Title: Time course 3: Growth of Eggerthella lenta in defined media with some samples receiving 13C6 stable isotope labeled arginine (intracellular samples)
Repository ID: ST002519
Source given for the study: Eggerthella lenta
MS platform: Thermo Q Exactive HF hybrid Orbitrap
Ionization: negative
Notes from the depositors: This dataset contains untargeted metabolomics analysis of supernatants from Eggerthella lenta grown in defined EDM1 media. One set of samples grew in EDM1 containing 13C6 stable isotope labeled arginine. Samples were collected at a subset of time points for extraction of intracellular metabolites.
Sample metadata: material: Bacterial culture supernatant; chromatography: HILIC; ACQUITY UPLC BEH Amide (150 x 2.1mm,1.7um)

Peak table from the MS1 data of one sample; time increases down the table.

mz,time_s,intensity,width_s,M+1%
89.025,637,2.4e5,10,-
146.961,637,4.2e4,23,-
176.960,637,1.9e4,30,-
174.912,637,1.7e4,19,-
164.927,639,1.8e4,18,-
91.019,640,5.0e4,14,-
61.997,640,2.4e4,29,-
174.998,640,1.9e4,14,-
212.131,640,1.4e4,50,-
320.887,641,4.1e4,46,-
192.900,641,2.1e4,59,-
246.887,641,1.5e4,38,-
100.934,642,1.7e5,20,-
130.051,642,1.3e5,6,-
202.929,642,3.9e4,63,-
223.909,642,1.8e4,36,-
171.932,642,1.5e4,42,-
212.020,642,1.4e4,5,-
394.840,642,1.4e4,31,-
90.988,643,4.9e4,11,-
89.025,643,2.3e5,4,-
91.008,644,1.6e4,8,-
194.924,645,2.3e4,69,-
92.929,646,1.3e4,63,-
118.051,647,1.9e5,8,-
310.931,647,1.9e4,47,-
175.000,647,1.6e4,5,-
96.988,647,1.6e4,5,-
388.875,648,1.8e4,41,-
118.051,649,2.2e5,33,-
212.017,649,1.6e4,44,-
111.020,654,1.5e5,5,-
285.909,659,2.6e4,33,-
239.903,659,2.0e4,28,-
61.980,659,2.0e4,11,-
111.020,662,1.5e5,7,-
130.051,662,1.5e5,21,-
91.020,664,4.1e4,6,-
61.998,664,1.9e4,5,-
96.988,665,1.4e4,11,-
131.035,670,1.6e4,21,-
129.056,674,9.6e4,16,-
96.960,676,6.6e4,31,-
119.035,677,3.3e4,33,-
130.051,678,1.7e5,3,-
111.020,678,1.6e5,15,-
102.020,678,1.1e5,14,-
146.961,678,1.5e4,18,-
146.969,679,1.7e4,31,-
130.051,684,1.4e5,6,-
130.051,687,1.4e5,11,-
91.008,687,1.7e4,3,-
147.000,688,1.4e4,11,-
118.051,690,1.9e5,24,-
111.020,690,1.4e5,11,-
91.020,690,5.1e4,12,-
90.988,690,3.9e4,11,-
91.000,690,2.0e4,21,-
61.980,691,2.0e4,21,-
98.025,693,7.6e4,18,-
91.005,694,4.1e4,8,-
61.998,694,2.1e4,9,-
146.969,694,1.7e4,12,-
91.001,694,1.5e4,7,-
91.007,695,1.8e4,21,-
130.051,698,1.4e5,3,-
91.000,698,1.8e4,9,-
111.020,700,1.4e5,9,-
115.921,700,9.3e4,6,-
91.001,700,1.9e4,7,-
130.051,701,1.4e5,6,-
98.025,702,7.6e4,10,6
91.020,703,4.5e4,4,-
102.020,703,9.5e4,10,-
129.976,707,7.5e4,77,-
146.969,707,2.5e4,6,-
91.007,707,1.9e4,7,-
130.051,709,1.4e5,6,-
61.980,710,1.9e4,4,-
91.019,712,5.0e4,24,-
102.020,714,9.9e4,10,-
146.933,714,2.3e4,17,-
146.998,716,2.2e4,22,-
